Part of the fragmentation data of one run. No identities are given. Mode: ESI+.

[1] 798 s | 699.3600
m/z, height
105.034, 65
113.060, 302
114.064, 30
133.086, 51
151.112, 27
173.060, 33
179.107, 34
180.110, 13
197.117, 57
198.121, 20
241.143, 61
242.147, 33
487.251, 29
505.262, 23
573.288, 20
697.431, 27
699.356, 999

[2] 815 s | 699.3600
m/z, height
105.034, 38
113.060, 285
114.063, 46
123.117, 13
133.086, 28
151.112, 35
152.115, 12
169.122, 12
173.060, 42
179.107, 50
180.110, 22
197.117, 93
198.121, 39
241.143, 83
242.147, 51
487.251, 31
505.262, 24
573.288, 20
615.335, 14
699.356, 999

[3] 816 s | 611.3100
m/z, height
89.060, 40
105.034, 47
113.060, 208
114.063, 27
133.086, 22
151.112, 22
173.060, 40
175.076, 18
179.106, 34
180.110, 16
197.117, 66
198.121, 31
241.144, 45
242.147, 34
399.199, 29
417.209, 29
485.235, 20
525.271, 10
527.286, 9
611.304, 999

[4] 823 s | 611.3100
m/z, height
89.060, 32
105.034, 31
113.060, 195
114.063, 31
123.117, 9
133.086, 18
151.112, 20
152.115, 9
169.122, 10
173.060, 46
179.107, 31
180.110, 17
197.117, 63
198.121, 37
217.086, 9
241.143, 52
242.147, 39
399.199, 34
417.209, 30
485.235, 20
525.269, 9
527.283, 10
611.304, 999

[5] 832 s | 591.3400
m/z, height
89.060, 112
105.034, 48
113.060, 999
114.063, 69
123.117, 45
133.086, 63
151.112, 126
169.123, 47
179.107, 186
197.117, 275
239.128, 74
241.143, 344
242.147, 50
589.262, 206

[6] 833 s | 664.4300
m/z, height
105.034, 336
113.060, 999
114.063, 70
133.086, 206
167.071, 47
169.101, 67
173.060, 112
175.075, 65
179.107, 48
197.117, 42
439.204, 99
461.235, 52
495.266, 173
496.269, 69
505.260, 45
549.288, 53

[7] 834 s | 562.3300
m/z, height
89.060, 52
113.060, 999
149.096, 45
151.112, 104
169.122, 49
177.091, 86
179.107, 214
195.102, 209
197.117, 583
239.128, 374
240.131, 53
241.143, 433

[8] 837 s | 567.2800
m/z, height
89.060, 36
98.985, 8
105.034, 29
113.060, 181
114.063, 25
133.086, 16
151.112, 17
173.060, 71
174.063, 8
175.076, 8
179.107, 23
180.110, 14
197.117, 59
198.121, 33
217.086, 9
241.143, 40
242.147, 30
355.172, 44
373.183, 50
441.208, 20
481.240, 10
483.258, 15
525.304, 8
567.278, 999

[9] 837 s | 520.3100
m/z, height
89.060, 96
105.034, 70
113.060, 999
114.063, 74
133.086, 43
151.112, 122
169.122, 54
177.091, 61
179.107, 260
195.102, 134
197.117, 658
198.121, 88
239.128, 229
240.131, 42
241.144, 392
242.148, 66
437.193, 91

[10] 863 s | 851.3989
m/z, height
113.060, 112
299.258, 62
437.193, 999
438.197, 328
439.199, 52

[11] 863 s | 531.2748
m/z, height
119.086, 999
120.089, 114
133.065, 129

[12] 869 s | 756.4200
m/z, height
105.034, 504
107.086, 40
113.060, 999
114.063, 71
133.086, 135
135.081, 52
151.112, 100
169.101, 59
173.060, 215
175.075, 501
179.107, 68
195.102, 45
197.118, 118
211.148, 53
215.107, 58
219.102, 219
227.143, 87
237.127, 74
239.127, 124
241.143, 163
255.138, 404
256.142, 69
273.149, 103
283.132, 54
301.143, 235
302.147, 53
327.160, 55
345.170, 175

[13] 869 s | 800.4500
m/z, height
113.060, 999
114.063, 63
133.086, 130
135.081, 62
151.112, 106
153.091, 41
169.101, 85
173.060, 318
174.063, 47
175.076, 302
179.107, 69
197.117, 130
209.132, 40
211.149, 112
215.106, 94
219.102, 155
227.143, 111
237.127, 114
239.126, 57
241.144, 175
255.138, 585
256.142, 118
273.149, 155
283.134, 65
301.143, 392
302.147, 82
327.160, 104
345.169, 307
346.172, 67
545.238, 66

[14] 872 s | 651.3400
m/z, height
105.034, 230
113.060, 677
114.063, 44
133.086, 100
151.111, 37
167.071, 29
169.101, 27
173.060, 183
174.064, 31
175.076, 102
179.106, 54
197.118, 62
219.102, 51
239.129, 48
241.143, 66
255.138, 54
285.112, 33
397.183, 212
398.187, 35
649.318, 28
651.336, 999

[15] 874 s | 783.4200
m/z, height
113.060, 544
133.086, 91
169.101, 41
173.060, 165
175.076, 47
184.073, 56
237.128, 44
255.138, 94
301.142, 50
345.170, 86
529.262, 999
530.266, 264
531.269, 49
783.419, 558

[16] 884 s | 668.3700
m/z, height
105.034, 420
113.060, 999
114.063, 70
133.086, 101
151.111, 90
169.101, 52
173.060, 205
175.075, 432
179.107, 80
195.102, 42
197.117, 155
211.148, 46
215.107, 46
219.101, 171
227.143, 55
239.126, 91
241.143, 145
255.138, 294
256.141, 66
273.148, 66
301.143, 184
345.169, 108

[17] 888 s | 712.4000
m/z, height
105.034, 279
113.060, 999
114.063, 71
133.086, 99
151.112, 51
169.101, 49
173.060, 259
175.076, 76
197.117, 50
211.148, 84
215.107, 45
217.086, 45
241.144, 40
255.138, 139
273.149, 58
301.144, 129
327.159, 70
345.170, 67

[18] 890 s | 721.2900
m/z, height
105.034, 224
113.060, 746
114.063, 50
133.086, 139
173.060, 111
175.076, 54
195.000, 56
199.169, 410
200.173, 145
237.010, 999
238.014, 82
313.235, 48
313.274, 222
314.275, 52
329.058, 327
330.061, 40
391.013, 203
393.201, 169
394.204, 49
409.024, 347
719.359, 174

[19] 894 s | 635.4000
m/z, height
89.060, 30
105.034, 32
113.060, 139
114.063, 9
133.086, 18
151.112, 6
173.060, 17
175.075, 10
179.107, 8
197.117, 6
633.313, 9
635.398, 999

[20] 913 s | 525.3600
m/z, height
89.060, 102
133.086, 42
199.169, 999
200.173, 142
367.113, 174
383.277, 101
445.313, 741
446.317, 198
507.269, 74

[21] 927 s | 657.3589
m/z, height
89.060, 44
105.034, 45
113.060, 110
367.113, 44
411.139, 42
499.193, 46
515.356, 199
516.360, 57
559.382, 47
577.392, 999
578.396, 340
579.399, 70
639.348, 90
657.360, 72

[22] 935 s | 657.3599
m/z, height
89.060, 49
105.034, 65
113.060, 124
367.113, 47
499.190, 47
515.356, 197
516.358, 63
577.392, 999
578.396, 345
579.398, 62
639.348, 89
657.357, 74

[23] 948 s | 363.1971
m/z, height
140.071, 402
156.055, 230
169.110, 304
201.089, 280
202.096, 999
203.100, 146
234.059, 41
234.087, 140
251.071, 63
363.196, 126

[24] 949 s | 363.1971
m/z, height
140.071, 342
156.055, 219
169.110, 289
201.089, 282
202.097, 999
203.101, 139
234.086, 143
251.071, 58
363.196, 139

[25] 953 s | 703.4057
m/z, height
87.045, 41
89.060, 144
105.034, 77
113.060, 123
133.086, 45
156.055, 109
201.089, 260
202.096, 999
203.102, 155
234.086, 132
251.071, 99
317.154, 56
363.196, 633
364.200, 117

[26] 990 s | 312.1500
m/z, height
88.022, 229
116.053, 999
117.057, 52
118.049, 45
148.025, 86

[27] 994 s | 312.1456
m/z, height
88.022, 372
116.053, 999
117.057, 58
118.049, 53
148.025, 90

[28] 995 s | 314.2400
m/z, height
88.022, 253
116.053, 999
117.057, 72
118.049, 72
148.025, 80
314.238, 44

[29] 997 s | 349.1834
m/z, height
143.053, 145
185.063, 999
186.066, 109
187.058, 40

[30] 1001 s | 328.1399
m/z, height
88.022, 85
98.985, 88
116.053, 999
117.057, 46
118.049, 41
132.048, 93
149.096, 112
150.041, 86
164.020, 417
326.378, 52
328.140, 489

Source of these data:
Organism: Theonella swinhoei
Instrument: Q Exactive
Study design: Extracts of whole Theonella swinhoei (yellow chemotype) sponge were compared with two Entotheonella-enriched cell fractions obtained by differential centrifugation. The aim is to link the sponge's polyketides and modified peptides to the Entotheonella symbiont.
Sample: strain: yellow chemotype
Study: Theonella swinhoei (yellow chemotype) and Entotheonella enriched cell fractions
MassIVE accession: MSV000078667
